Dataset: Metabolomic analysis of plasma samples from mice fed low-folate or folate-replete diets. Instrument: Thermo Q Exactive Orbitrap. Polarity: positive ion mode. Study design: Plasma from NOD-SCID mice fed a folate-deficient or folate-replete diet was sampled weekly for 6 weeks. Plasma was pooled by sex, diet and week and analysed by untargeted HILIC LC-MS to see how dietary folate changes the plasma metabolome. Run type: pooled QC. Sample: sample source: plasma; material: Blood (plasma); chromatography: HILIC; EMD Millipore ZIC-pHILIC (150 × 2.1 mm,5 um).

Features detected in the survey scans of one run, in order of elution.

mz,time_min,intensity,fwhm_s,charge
195.123,9.77,9.5e4,38,-
251.047,9.77,9.2e4,18,-
97.040,9.77,6.7e4,16,-
76.039,9.79,3.0e5,10,-
110.057,9.79,2.6e5,12,-
607.276,9.79,2.5e5,17,3
150.014,9.79,2.4e5,10,-
399.144,9.79,2.2e5,14,-
178.134,9.79,1.3e5,38,-
202.069,9.79,9.4e4,19,-
209.069,9.79,8.3e4,16,-
96.064,9.79,7.0e4,27,-
252.144,9.79,6.4e4,16,-
212.178,9.81,2.2e5,30,-
744.538,9.81,1.2e5,11,-
899.919,9.81,1.2e5,13,-
150.121,9.81,7.5e4,12,-
151.097,9.81,7.2e4,13,-
175.108,9.81,7.0e4,5,-
203.223,9.85,1.1e5,96,-
126.074,9.87,1.6e5,136,-
159.068,9.87,1.6e5,10,-
211.170,9.87,1.0e5,12,-
164.092,9.87,8.9e4,12,-
89.055,9.89,1.6e5,10,-
219.195,9.89,9.6e4,81,-
159.070,9.91,2.4e5,10,-
853.495,9.91,2.2e5,10,-
130.098,9.91,2.2e5,13,-
163.133,9.91,1.8e5,139,-
192.024,9.91,1.6e5,8,-
708.324,9.91,1.2e5,19,-
158.093,9.91,1.2e5,13,-
170.118,9.91,1.0e5,60,-
107.065,9.91,1.0e5,10,-
234.072,9.91,1.0e5,6,-
135.060,9.91,9.1e4,36,-
212.081,9.93,2.0e5,24,-
159.082,9.93,1.6e5,14,-
181.058,9.93,1.2e5,8,-
159.130,9.93,1.2e5,10,-
781.913,9.93,1.2e5,19,-
744.441,9.93,1.0e5,13,-
193.159,9.93,7.7e4,30,-
249.108,9.95,2.0e5,11,-
387.190,9.95,1.8e5,14,-
142.050,9.95,1.3e5,12,-
239.099,9.95,9.7e4,7,-
140.082,9.95,8.3e4,86,-
272.150,9.95,8.0e4,49,-
275.091,9.95,7.6e4,51,-
157.097,9.95,7.3e4,48,-
744.824,9.95,7.1e4,8,-
141.066,9.97,3.1e5,13,-
177.100,9.97,2.8e5,14,-
133.097,9.97,2.6e5,13,-
212.015,9.97,2.1e5,23,-
409.172,9.97,1.3e5,13,-
166.123,9.97,7.7e4,50,-
127.050,9.97,7.5e4,35,-
160.074,9.99,2.4e5,13,-
176.097,9.99,1.7e5,8,-
353.207,9.99,1.2e5,57,-
119.090,9.99,9.8e4,60,-
252.144,9.99,8.6e4,32,-
100.039,9.99,7.1e4,25,-
910.194,10.01,1.2e5,12,-
167.034,10.01,7.3e4,13,-
178.123,10.07,1.1e5,56,-
184.058,10.07,1.0e5,7,-
211.169,10.07,9.0e4,42,-
357.122,10.07,7.0e4,8,-
139.055,10.09,2.8e5,11,-
781.761,10.09,1.9e5,14,-
183.019,10.09,1.3e5,8,-
134.045,10.09,1.1e5,11,-
213.113,10.09,8.8e4,60,-
98.060,10.09,8.5e4,27,-
101.071,10.09,7.6e4,16,-
883.095,10.09,7.4e4,8,-
304.899,10.11,1.8e5,73,-
212.112,10.11,1.0e5,42,-
92.046,10.11,7.5e4,7,-
74.096,10.13,2.5e5,17,-
873.425,10.13,1.1e5,7,-
275.104,10.13,7.6e4,6,-
150.121,10.13,7.4e4,30,-
125.038,10.13,7.1e4,13,-
153.091,10.13,6.8e4,23,-
123.092,10.13,6.4e4,14,-
98.984,10.15,8.7e4,14,-
308.091,10.17,2.1e5,61,-
243.109,10.17,1.6e5,13,-
803.527,10.17,8.6e4,10,-
146.165,10.17,7.5e4,12,-
803.172,10.19,1.4e5,10,-
393.290,10.19,6.7e4,37,-
246.134,10.19,5.6e4,12,-
229.118,10.19,5.1e4,8,-
710.921,10.21,2.0e5,10,-
